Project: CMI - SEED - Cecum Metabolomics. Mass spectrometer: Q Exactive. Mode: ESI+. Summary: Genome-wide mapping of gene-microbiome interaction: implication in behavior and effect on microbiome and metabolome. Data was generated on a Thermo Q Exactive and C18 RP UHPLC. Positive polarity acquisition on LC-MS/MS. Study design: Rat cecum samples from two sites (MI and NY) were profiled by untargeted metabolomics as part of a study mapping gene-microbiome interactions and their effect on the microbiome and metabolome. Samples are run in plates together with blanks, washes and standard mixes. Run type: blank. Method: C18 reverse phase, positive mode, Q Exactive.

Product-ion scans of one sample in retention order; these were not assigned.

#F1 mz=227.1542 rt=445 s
# m/e, Height
90.9765, 62
113.0845, 8
180.8810, 7
227.1537, 100

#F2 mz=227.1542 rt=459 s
# m/e, Height
70.9217, 5
70.9794, 5
83.0894, 5
88.1124, 6
90.9766, 55
109.0041, 6
120.8926, 5
227.1533, 100

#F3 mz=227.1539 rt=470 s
# m/e, Height
90.1254, 5
90.9765, 46
184.8584, 5
227.1537, 100

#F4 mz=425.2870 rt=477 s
# m/e, Height
55.6891, 5
56.5280, 4
70.5421, 6
75.1600, 6
87.9771, 13
124.5055, 6
190.4691, 6
215.5426, 5
413.6441, 8
425.2863, 100

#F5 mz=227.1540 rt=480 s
# m/e, Height
58.9811, 6
72.0234, 6
90.9766, 41
155.2012, 6
227.1533, 100

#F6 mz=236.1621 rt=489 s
# m/e, Height
53.0049, 6
90.9766, 12
117.0588, 9
176.1434, 14
236.1628, 100

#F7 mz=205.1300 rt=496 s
# m/e, Height
72.9372, 9
90.9479, 2
112.9667, 1
113.9635, 100
131.9740, 37
134.0962, 2
148.1117, 4
154.9900, 8
162.1275, 6
205.1329, 5

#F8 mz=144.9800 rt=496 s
# m/e, Height
62.9294, 21
103.9555, 12
120.9648, 2
121.9660, 100
122.0192, 2
144.9823, 4

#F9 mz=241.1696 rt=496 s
# m/e, Height
95.0852, 5
176.8353, 5
241.1694, 100

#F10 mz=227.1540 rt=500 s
# m/e, Height
72.9038, 4
77.0343, 4
82.9503, 4
90.9765, 63
227.1544, 100

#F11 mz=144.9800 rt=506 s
# m/e, Height
62.9294, 20
103.9554, 13
120.9647, 2
121.9660, 100
144.9819, 4

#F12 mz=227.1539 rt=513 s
# m/e, Height
63.0199, 5
90.9764, 58
166.8840, 6
176.1271, 6
178.9598, 5
227.1538, 100

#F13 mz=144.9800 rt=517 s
# m/e, Height
62.9293, 19
103.9555, 13
121.9660, 100
144.9820, 3

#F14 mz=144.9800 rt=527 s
# m/e, Height
62.9294, 21
103.9555, 14
121.9660, 100
144.9820, 4

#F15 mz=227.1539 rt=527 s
# m/e, Height
52.1622, 4
57.4112, 5
62.0608, 4
70.6014, 5
87.6163, 6
90.9767, 53
227.1535, 100

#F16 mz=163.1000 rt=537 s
# m/e, Height
72.9373, 25
82.0289, 2
90.9475, 11
105.0335, 2
113.9636, 100
121.0751, 2
121.0885, 4
122.0710, 11
123.0788, 4
131.9742, 31
135.0913, 3
136.0871, 4
147.0907, 3
163.0975, 94

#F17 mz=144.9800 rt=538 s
# m/e, Height
62.9294, 21
103.9554, 13
120.9647, 3
121.9660, 100
144.9818, 4

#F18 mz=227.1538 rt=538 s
# m/e, Height
59.9372, 4
66.0676, 5
90.9765, 29
227.1545, 100

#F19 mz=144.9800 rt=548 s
# m/e, Height
62.9294, 21
103.9554, 14
120.9649, 2
121.9660, 100
144.9821, 4

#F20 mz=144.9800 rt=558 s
# m/e, Height
62.9294, 20
103.9555, 13
120.9649, 2
121.9661, 100
144.9818, 5

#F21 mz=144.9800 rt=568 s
# m/e, Height
62.9294, 19
103.9556, 12
121.9660, 100
144.9823, 4

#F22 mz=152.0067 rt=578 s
# m/e, Height
70.0295, 6
88.0042, 100
89.0019, 12
97.0094, 63
98.0070, 9
100.0136, 8
110.0717, 7
111.0200, 10
115.9640, 23
118.1014, 6
133.9750, 12

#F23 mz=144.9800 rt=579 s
# m/e, Height
62.9294, 24
103.9555, 14
120.9648, 6
121.9661, 100
122.9643, 2
144.9820, 6

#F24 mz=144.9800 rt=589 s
# m/e, Height
62.9293, 21
103.9554, 15
120.9649, 2
121.9660, 100
144.9826, 4

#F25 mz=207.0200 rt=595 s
# m/e, Height
50.0664, 1
56.9192, 1
72.9620, 1
74.9382, 2
115.0300, 1
115.9640, 100
116.9718, 7
133.9746, 27
156.9902, 2
165.9908, 8
184.0013, 11
205.0936, 2

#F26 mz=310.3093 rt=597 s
# m/e, Height
142.9544, 6
246.9772, 39
264.9872, 11
310.3084, 100

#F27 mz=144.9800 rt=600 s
# m/e, Height
62.9293, 21
103.9556, 15
120.9648, 2
121.9660, 100
144.9820, 4

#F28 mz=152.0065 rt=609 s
# m/e, Height
71.0686, 9
75.0916, 9
88.0042, 100
89.0018, 22
97.0095, 25
111.0199, 19
133.9742, 16

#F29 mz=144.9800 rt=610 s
# m/e, Height
62.9294, 20
67.9789, 1
103.9556, 13
115.0160, 1
120.9651, 1
121.9660, 100
131.9600, 1
144.9824, 5

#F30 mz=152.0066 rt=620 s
# m/e, Height
88.0041, 100
89.0018, 12
97.0094, 55
98.0068, 10
100.0138, 15
108.0540, 10
109.0403, 11
111.0202, 17
115.9641, 12
138.9797, 10
